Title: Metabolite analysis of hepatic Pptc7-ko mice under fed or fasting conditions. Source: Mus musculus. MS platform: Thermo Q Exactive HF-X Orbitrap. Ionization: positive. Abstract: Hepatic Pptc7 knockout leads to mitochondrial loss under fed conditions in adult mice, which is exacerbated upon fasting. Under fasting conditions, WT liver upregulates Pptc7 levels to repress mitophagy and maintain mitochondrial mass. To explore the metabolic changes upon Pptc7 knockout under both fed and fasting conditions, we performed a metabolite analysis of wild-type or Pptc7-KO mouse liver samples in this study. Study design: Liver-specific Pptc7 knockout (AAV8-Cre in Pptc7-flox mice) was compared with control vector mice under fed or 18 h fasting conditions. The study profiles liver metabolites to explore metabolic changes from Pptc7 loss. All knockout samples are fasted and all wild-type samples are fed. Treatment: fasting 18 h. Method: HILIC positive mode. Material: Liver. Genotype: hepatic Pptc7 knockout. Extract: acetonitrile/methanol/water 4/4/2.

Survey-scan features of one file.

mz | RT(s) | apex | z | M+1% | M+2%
130.0497 | 120 | 3.3e5 | - | - | -
476.2998 | 121 | 1.6e6 | 1 | 32 | -
134.1174 | 121 | 3.3e5 | - | - | -
219.1335 | 122 | 5.1e5 | - | - | -
79.9902 | 123 | 1.7e6 | - | - | -
165.1132 | 123 | 4.8e5 | - | - | -
430.3671 | 124 | 1.9e6 | 1 | 26 | -
550.2651 | 124 | 1.4e6 | 1 | 39 | -
137.0586 | 124 | 1.1e6 | - | - | -
177.0879 | 124 | 6.6e5 | - | - | -
230.1395 | 124 | 3.7e5 | - | - | -
421.2584 | 124 | 2.1e6 | 1 | 13 | -
824.4840 | 124 | 1.0e6 | 1 | 38 | 16
211.1171 | 125 | 4.9e5 | - | - | -
603.2917 | 125 | 3.0e5 | - | - | -
71.0609 | 125 | 9.9e5 | - | - | -
81.0452 | 126 | 1.6e6 | - | - | -
98.0716 | 126 | 1.1e6 | - | - | -
421.7601 | 126 | 9.1e5 | - | - | -
379.2479 | 126 | 4.0e5 | 2 | 40 | -
521.3340 | 126 | 3.0e5 | - | - | -
233.0991 | 127 | 2.6e6 | 1 | 11 | -
485.3576 | 127 | 1.8e6 | 1 | 28 | -
210.0869 | 127 | 3.1e5 | - | - | -
412.7452 | 128 | 3.3e5 | - | - | -
414.1735 | 128 | 3.1e5 | - | - | -
270.1227 | 128 | 3.0e5 | - | - | -
356.3514 | 128 | 1.3e6 | 1 | 24 | -
423.7360 | 128 | 5.1e5 | - | - | -
358.3672 | 130 | 9.5e5 | 1 | 25 | -
176.0737 | 130 | 4.8e5 | - | - | -
128.1069 | 130 | 7.1e5 | - | - | -
293.1902 | 130 | 4.1e5 | 2 | 44 | -
190.0531 | 130 | 2.9e5 | - | - | -
212.0948 | 132 | 1.0e6 | - | - | -
98.0716 | 132 | 6.5e5 | - | - | -
338.3409 | 132 | 6.0e5 | - | - | -
723.4829 | 132 | 5.0e5 | 1 | 63 | -
740.4651 | 132 | 4.8e5 | 1 | 36 | -
829.4390 | 132 | 3.5e5 | - | - | -
